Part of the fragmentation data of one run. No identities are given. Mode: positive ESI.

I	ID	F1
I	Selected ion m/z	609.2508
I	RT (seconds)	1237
* '594.345': 9
* '592.249': 21
* '591.266': 100
* '577.262': 8
* '560.234': 11
* '559.302': 8
* '559.242': 11
* '549.222': 11
* '531.242': 10
* '521.243': 9
* '475.250': 9
* '277.233': 8
END

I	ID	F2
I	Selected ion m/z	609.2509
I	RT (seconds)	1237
* '593.266': 11
* '592.265': 44
* '591.404': 7
* '591.263': 100
* '577.278': 8
* '570.842': 9
* '559.233': 13
* '550.265': 11
* '550.210': 9
* '549.248': 12
* '531.248': 21
END

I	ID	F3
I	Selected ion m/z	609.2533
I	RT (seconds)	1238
* '593.237': 10
* '592.338': 17
* '592.260': 43
* '591.263': 100
* '577.252': 5
* '559.233': 13
* '550.251': 8
* '549.252': 8
* '532.337': 10
* '532.240': 8
* '531.228': 15
* '486.198': 7
* '410.070': 5
* '409.950': 5
END

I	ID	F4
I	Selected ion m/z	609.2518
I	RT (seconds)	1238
* '593.258': 9
* '592.270': 34
* '591.472': 3
* '591.262': 100
* '577.236': 5
* '560.245': 5
* '559.242': 7
* '550.260': 3
* '549.299': 4
* '549.246': 4
* '548.230': 4
* '532.220': 3
* '531.231': 13
* '429.713': 4
* '119.091': 3
END

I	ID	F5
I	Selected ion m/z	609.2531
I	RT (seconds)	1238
* '593.265': 6
* '592.262': 48
* '591.262': 100
* '577.237': 6
* '560.233': 5
* '559.225': 9
* '552.258': 5
* '550.250': 6
* '549.245': 6
* '532.241': 9
* '531.221': 17
* '241.199': 5
END

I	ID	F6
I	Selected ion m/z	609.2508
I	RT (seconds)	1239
* '593.261': 7
* '592.261': 39
* '591.258': 100
* '560.257': 5
* '559.230': 14
* '550.241': 6
* '549.274': 6
* '531.237': 7
END

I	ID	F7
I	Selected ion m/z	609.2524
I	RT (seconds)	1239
* '593.259': 17
* '592.261': 51
* '591.258': 100
* '577.236': 6
* '559.227': 7
* '549.240': 6
* '532.237': 8
* '531.223': 16
END

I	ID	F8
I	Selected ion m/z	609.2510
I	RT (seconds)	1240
* '592.259': 51
* '591.258': 100
* '559.230': 12
* '550.266': 10
* '532.252': 6
* '531.244': 17
* '515.239': 5
END

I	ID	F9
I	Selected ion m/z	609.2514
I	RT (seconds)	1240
* '593.260': 7
* '592.258': 27
* '591.261': 100
* '559.240': 8
* '550.255': 5
* '532.239': 9
* '531.232': 9
END

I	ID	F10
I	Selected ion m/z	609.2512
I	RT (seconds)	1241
* '592.267': 40
* '591.261': 100
* '577.246': 7
* '560.234': 6
* '559.229': 11
* '549.298': 7
* '549.241': 9
* '532.240': 5
* '531.235': 12
END

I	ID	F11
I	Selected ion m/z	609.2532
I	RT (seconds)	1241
* '593.260': 8
* '592.262': 39
* '591.259': 100
* '578.234': 4
* '559.232': 12
* '549.240': 5
* '532.284': 6
* '532.226': 6
* '531.237': 14
END

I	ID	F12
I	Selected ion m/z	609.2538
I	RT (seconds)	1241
* '592.261': 46
* '591.258': 100
* '560.250': 5
* '559.226': 16
* '550.281': 5
* '549.277': 5
* '531.295': 7
* '531.233': 20
END

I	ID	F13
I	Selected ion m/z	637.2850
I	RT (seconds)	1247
* '583.359': 12
* '583.212': 19
* '582.236': 40
* '581.391': 16
* '581.236': 100
* '525.182': 17
END

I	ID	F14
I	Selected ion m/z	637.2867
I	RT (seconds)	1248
* '583.246': 11
* '582.237': 36
* '581.240': 100
* '526.179': 8
* '525.186': 18
* '481.186': 5
* '393.088': 9
* '337.023': 5
* '181.034': 5
END

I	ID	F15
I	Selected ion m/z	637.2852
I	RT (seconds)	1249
* '583.252': 11
* '582.246': 50
* '581.470': 3
* '581.237': 100
* '525.345': 3
* '525.185': 10
* '449.250': 3
* '393.100': 4
* '189.150': 4
* '167.122': 3
END

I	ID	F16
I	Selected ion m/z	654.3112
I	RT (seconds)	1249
* '638.302': 32
* '637.308': 100
* '582.238': 8
* '581.236': 28
* '193.153': 4
END

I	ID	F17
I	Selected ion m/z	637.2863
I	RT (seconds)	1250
* '613.097': 4
* '583.255': 7
* '582.495': 4
* '582.416': 3
* '582.249': 48
* '581.239': 100
* '567.534': 4
* '540.359': 3
* '526.226': 5
* '525.181': 17
* '393.096': 8
* '295.115': 4
END

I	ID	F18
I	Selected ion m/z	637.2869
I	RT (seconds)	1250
* '583.234': 4
* '582.245': 24
* '581.242': 100
* '526.311': 2
* '526.176': 6
* '525.335': 3
* '525.175': 14
* '393.154': 4
* '393.086': 4
* '337.022': 3
* '322.206': 3
* '189.161': 2
* '147.155': 3
END

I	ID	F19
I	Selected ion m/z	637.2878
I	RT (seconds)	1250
* '585.339': 3
* '583.255': 6
* '582.387': 3
* '582.245': 39
* '581.245': 100
* '526.184': 4
* '525.318': 3
* '525.175': 8
* '469.162': 3
* '469.090': 3
* '393.086': 4
* '337.028': 4
END

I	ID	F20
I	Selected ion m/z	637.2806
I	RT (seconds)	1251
* '583.255': 4
* '583.224': 3
* '582.249': 34
* '581.239': 100
* '581.038': 3
* '526.211': 3
* '525.171': 11
* '449.228': 3
* '393.089': 6
* '360.813': 3
* '337.022': 5
* '295.128': 3
* '236.107': 3
END

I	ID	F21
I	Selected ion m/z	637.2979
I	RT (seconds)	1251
* '637.303': 100
* '583.338': 4
* '583.237': 4
* '582.242': 32
* '581.239': 65
* '526.207': 4
* '525.171': 7
* '393.101': 4
* '239.045': 3
END

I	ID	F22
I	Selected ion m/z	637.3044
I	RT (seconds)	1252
* '637.303': 100
* '583.258': 4
* '582.244': 33
* '581.240': 87
* '525.184': 15
* '393.089': 10
* '337.014': 6
* '277.210': 6
END

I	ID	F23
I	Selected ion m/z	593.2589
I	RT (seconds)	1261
* '591.345': 38
* '591.253': 100
* '533.242': 22
END

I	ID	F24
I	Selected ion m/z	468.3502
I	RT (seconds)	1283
* '252.164': 28
* '251.162': 100
* '234.154': 15
* '233.154': 57
* '201.160': 10
* '193.125': 5
* '191.143': 10
* '187.150': 15
* '181.083': 9
* '178.091': 6
* '177.161': 7
* '177.090': 13
* '173.132': 24
* '171.116': 6
* '170.088': 12
* '169.119': 9
* '169.085': 62
* '163.151': 7
* '163.078': 5
* '151.075': 7
* '147.117': 14
* '133.106': 6
* '119.080': 5
* '111.039': 10
* '109.097': 8
* '109.067': 8
* '95.084': 10
* '81.067': 11
END

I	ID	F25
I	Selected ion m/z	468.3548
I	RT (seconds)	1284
* '263.155': 6
* '253.170': 6
* '252.166': 19
* '251.166': 100
* '234.159': 8
* '233.150': 50
* '205.160': 6
* '202.181': 7
* '201.164': 22
* '193.137': 5
* '191.139': 7
* '191.106': 4
* '189.169': 5
* '187.150': 22
* '181.091': 6
* '177.166': 9
* '177.091': 8
* '173.131': 23
* '170.089': 6
* '169.087': 49
* '165.176': 4
* '163.074': 8
* '153.112': 5
* '151.079': 5
* '147.119': 8
* '121.061': 6
* '109.065': 10
* '95.085': 6
END

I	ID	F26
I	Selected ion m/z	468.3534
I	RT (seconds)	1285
* '269.167': 4
* '252.164': 13
* '251.164': 100
* '234.152': 10
* '233.151': 35
* '205.150': 6
* '201.166': 13
* '193.131': 7
* '191.147': 6
* '188.160': 7
* '187.150': 21
* '181.087': 8
* '177.161': 8
* '177.089': 8
* '173.198': 5
* '173.129': 23
* '171.116': 5
* '170.089': 5
* '169.087': 54
* '163.150': 8
* '163.072': 7
* '151.065': 6
* '147.115': 9
* '133.101': 6
* '121.107': 4
* '109.062': 12
* '107.087': 6
* '81.067': 9
END

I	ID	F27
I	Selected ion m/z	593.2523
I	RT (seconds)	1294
* '534.242': 100
END

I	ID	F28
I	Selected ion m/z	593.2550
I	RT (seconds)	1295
* '534.254': 27
* '533.257': 100
* '338.836': 15
* '237.077': 15
END

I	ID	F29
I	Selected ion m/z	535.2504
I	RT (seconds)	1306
* '535.501': 3
* '535.268': 100
END

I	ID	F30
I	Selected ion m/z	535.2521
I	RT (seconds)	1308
* '448.225': 100
* '343.572': 88
END

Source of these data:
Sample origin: Eremophila warnesii
Instrument: micrOTOF-Q II
Setting: eremean
Phylogenetic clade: h
Material: leaf extract
Project: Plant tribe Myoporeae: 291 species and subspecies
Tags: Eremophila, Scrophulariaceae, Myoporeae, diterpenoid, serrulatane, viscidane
